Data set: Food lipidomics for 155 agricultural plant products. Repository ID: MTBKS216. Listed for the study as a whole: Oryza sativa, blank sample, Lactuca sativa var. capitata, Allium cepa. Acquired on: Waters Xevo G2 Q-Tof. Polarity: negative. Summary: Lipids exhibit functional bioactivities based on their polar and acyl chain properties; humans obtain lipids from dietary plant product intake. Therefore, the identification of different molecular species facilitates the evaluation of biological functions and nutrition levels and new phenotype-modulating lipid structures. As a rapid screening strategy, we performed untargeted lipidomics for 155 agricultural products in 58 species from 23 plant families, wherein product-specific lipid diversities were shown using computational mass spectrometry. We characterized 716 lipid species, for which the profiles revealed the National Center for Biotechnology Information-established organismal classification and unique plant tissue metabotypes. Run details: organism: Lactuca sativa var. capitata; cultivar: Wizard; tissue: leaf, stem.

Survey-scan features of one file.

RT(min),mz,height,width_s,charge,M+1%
9.35,939.534,1.8e2,7,-,-
9.35,696.464,5.2e2,7,-,-
9.35,219.848,2.1e2,2,-,-
9.35,1440.017,1.6e2,2,-,-
9.36,694.456,6.1e2,5,-,-
9.36,974.799,6.0e2,1,-,-
9.36,199.802,3.1e2,2,-,-
9.36,187.943,1.6e2,2,-,-
9.37,951.519,2.4e2,4,-,-
9.38,146.967,3.4e2,2,-,-
9.38,195.812,2.0e2,2,-,-
9.38,791.422,1.6e2,2,-,-
9.38,952.514,3.4e2,1,-,-
9.38,144.881,3.0e2,2,-,-
9.39,123.055,2.5e2,2,-,-
9.41,322.719,3.0e2,2,-,-
9.41,691.432,2.3e2,5,-,-
9.41,139.050,1.7e2,2,-,-
9.42,197.809,4.5e2,2,-,-
9.43,756.439,2.7e2,3,-,-
9.43,187.944,2.0e2,3,-,-
9.43,692.427,1.9e2,1,-,-
9.43,136.053,3.2e2,2,-,-
9.43,199.806,2.2e2,4,-,-
9.44,142.883,4.5e2,5,-,-
9.44,134.038,2.9e2,1,-,-
9.44,106.041,2.4e2,3,-,-
9.44,485.283,2.2e2,3,-,-
9.45,670.464,3.1e2,3,-,-
9.45,139.006,2.6e2,3,-,-
9.45,123.060,1.7e2,2,-,-
9.45,673.470,3.6e2,2,-,-
9.45,148.056,1.8e2,3,-,-
9.46,320.718,3.5e2,4,-,-
9.46,107.026,1.8e2,2,-,-
9.46,734.470,1.8e2,1,-,-
9.46,937.539,2.9e2,3,-,-
9.47,938.533,3.7e2,2,-,-
9.47,195.815,2.9e2,2,-,-
9.47,791.412,3.4e2,2,-,-
9.47,127.055,2.2e2,2,-,-
9.48,699.493,1.7e2,2,-,-
9.49,322.718,2.8e2,2,-,-
9.49,974.792,2.2e2,2,-,-
9.49,485.289,2.0e2,4,-,-
9.49,106.042,1.6e2,2,-,-
9.49,793.443,2.8e2,1,-,-
9.50,123.056,2.5e2,4,-,-
9.50,691.436,4.0e2,1,-,-
9.50,197.809,2.1e2,3,-,-
9.50,124.052,1.9e2,2,-,-
9.51,939.539,1.9e2,1,-,-
9.51,756.444,2.7e2,2,-,-
9.52,106.040,2.9e2,2,-,-
9.52,952.505,2.4e2,2,-,-
9.53,142.886,5.2e2,2,-,-
9.53,670.457,2.9e2,2,-,-
9.53,951.506,2.3e2,3,-,-
9.54,691.441,3.3e2,1,-,-
9.54,673.471,2.6e2,1,-,-
9.55,791.411,2.5e2,3,-,-
9.55,195.809,4.4e2,2,-,-
9.55,672.463,4.2e2,2,-,-
9.55,953.519,1.9e2,2,-,-
9.55,130.041,1.8e2,2,-,-
9.55,120.056,1.6e2,2,-,-
9.56,938.531,2.6e2,5,-,-
9.56,729.422,5.1e2,2,-,-
9.56,150.066,2.0e2,4,-,-
9.57,197.812,2.1e2,2,-,-
9.57,144.884,3.1e2,2,-,-
9.57,221.845,2.8e2,2,-,-
9.58,696.470,4.3e2,1,-,-
9.58,318.724,1.8e2,2,-,-
9.58,734.469,4.8e2,2,-,-
9.59,672.472,5.9e2,2,-,-
9.59,195.810,2.5e2,2,-,-
9.59,670.451,2.4e2,3,-,-
9.59,939.533,2.1e2,2,-,-
9.60,696.462,5.4e2,2,-,-
9.60,137.035,2.2e2,2,-,-
9.60,739.455,1.7e2,2,-,-
9.61,791.415,1.8e2,3,-,-
9.61,322.709,1.8e2,2,-,-
9.61,673.475,2.6e2,2,-,-
9.61,699.488,2.1e2,2,-,-
9.61,136.052,1.7e2,3,-,-
9.62,692.432,3.1e2,2,-,-
9.62,142.884,2.4e2,2,-,-
9.62,134.034,1.8e2,3,-,-
9.62,694.448,6.1e2,5,-,-
9.63,952.521,2.7e2,2,-,-
9.63,1533.069,2.3e2,2,-,-
9.63,107.030,2.0e2,2,-,-
9.64,320.717,3.5e2,2,-,-
9.64,698.475,2.4e2,2,-,-
9.65,124.052,2.4e2,3,-,-
9.65,322.715,3.3e2,2,-,-
9.65,197.811,2.3e2,2,-,-
9.66,951.512,2.2e2,4,-,-
9.66,1004.848,3.4e2,1,-,-
9.67,756.448,4.9e2,1,-,-
9.67,938.550,2.6e2,2,-,-
9.67,219.848,1.7e2,3,-,-
9.68,870.615,1.9e2,2,-,-
9.68,134.040,1.8e2,2,-,-
9.68,324.716,1.6e2,2,-,-
9.68,485.287,2.2e2,2,-,-
9.69,142.880,3.8e2,1,-,-
9.69,197.807,2.1e2,4,-,-
9.70,144.884,4.8e2,3,-,-
9.70,937.535,3.3e2,3,-,-
9.70,204.935,1.8e2,2,-,-
9.70,672.465,6.1e2,1,1,54
9.70,734.467,3.9e2,3,-,-
9.70,124.048,2.4e2,1,-,-
9.71,106.040,2.3e2,2,-,-
9.71,756.439,2.3e2,2,-,-
9.72,669.448,5.8e2,4,-,-
9.72,139.011,1.9e2,2,-,-
9.73,694.450,5.7e2,3,-,-
9.73,753.410,2.9e2,1,-,-
9.74,758.464,2.1e2,3,-,-
9.75,734.462,2.6e2,3,-,-
9.75,181.940,1.7e2,4,-,-
9.75,791.402,2.6e2,2,-,-
9.75,793.417,2.0e2,2,-,-
9.75,669.454,5.7e2,4,-,-
9.75,691.424,3.8e2,2,-,-
9.75,142.883,3.2e2,4,-,-
9.76,195.812,3.0e2,2,-,-
9.76,137.035,2.4e2,2,-,-
9.78,322.715,2.6e2,4,-,-
9.78,670.455,5.0e2,1,-,-
9.78,729.433,2.3e2,2,-,-
9.79,754.430,2.0e2,2,-,-
9.79,696.477,5.1e2,4,-,-
9.79,134.037,1.6e2,3,-,-
9.80,123.056,4.1e2,2,-,-
9.80,1003.835,3.6e2,3,-,-
9.80,182.829,2.9e2,1,-,-
9.80,320.716,2.4e2,4,-,-
9.80,142.881,2.1e2,2,-,-
9.80,697.483,5.1e2,2,-,-
9.80,670.469,2.1e2,2,-,-
9.80,120.056,1.7e2,3,-,-
9.81,698.477,1.9e2,3,-,-
9.81,224.899,1.9e2,2,-,-
9.81,691.437,2.6e2,1,-,-
9.81,162.840,2.4e2,2,-,-
9.81,197.814,2.3e2,1,-,-
9.81,146.967,2.0e2,9,-,-
9.81,937.526,3.7e2,3,-,-
9.82,672.468,6.5e2,4,-,-
9.82,112.043,6.1e2,2,-,-
9.82,1002.842,5.3e2,1,-,-
9.82,148.050,2.0e2,1,-,-
9.82,142.885,1.9e2,2,-,-
9.83,127.052,2.6e2,1,-,-
9.83,195.812,2.3e2,1,-,-
9.83,674.684,2.0e2,3,-,-
9.83,322.716,2.0e2,3,-,-
9.83,124.050,1.8e2,3,-,-
9.84,756.442,2.9e2,4,-,-
9.84,758.460,1.9e2,3,-,-
9.84,697.471,3.9e2,2,-,-
9.84,485.280,2.2e2,1,-,-
9.85,1002.831,2.7e2,2,1,96
9.85,146.963,1.8e2,2,-,-
9.86,937.533,2.2e2,1,-,-
9.86,320.713,2.4e2,3,-,-
9.86,699.491,1.7e2,2,-,-
9.86,134.036,1.7e2,3,-,-
9.86,136.051,1.6e2,3,-,-
9.86,951.505,1.6e2,2,-,-
9.87,669.455,5.7e2,5,-,-
9.87,694.452,4.8e2,5,-,-
9.87,123.056,1.7e2,2,-,-
9.87,106.042,4.3e2,2,-,-
9.87,142.887,1.8e2,1,-,-
9.87,729.413,1.7e2,2,-,-
9.87,122.036,1.5e2,2,-,-
9.88,195.814,1.9e2,2,-,-
9.89,112.999,2.0e2,2,-,-
9.89,120.058,1.5e2,2,-,-
9.89,694.464,3.7e2,1,-,-
9.89,780.433,3.4e2,3,-,-
9.89,692.424,2.1e2,2,-,-
9.90,696.458,5.6e2,3,-,-
9.90,197.808,4.0e2,3,-,-
9.90,754.406,3.5e2,1,-,-
9.90,322.714,3.3e2,2,-,-
9.90,199.802,4.0e2,1,-,-
9.90,673.690,3.8e2,3,-,-
9.91,793.425,2.5e2,5,-,-
9.92,231.930,2.4e2,1,-,-
9.93,694.444,5.8e2,2,-,-
9.93,142.883,3.2e2,2,-,-
9.93,673.470,2.1e2,4,-,-
9.93,670.454,3.0e2,4,-,-
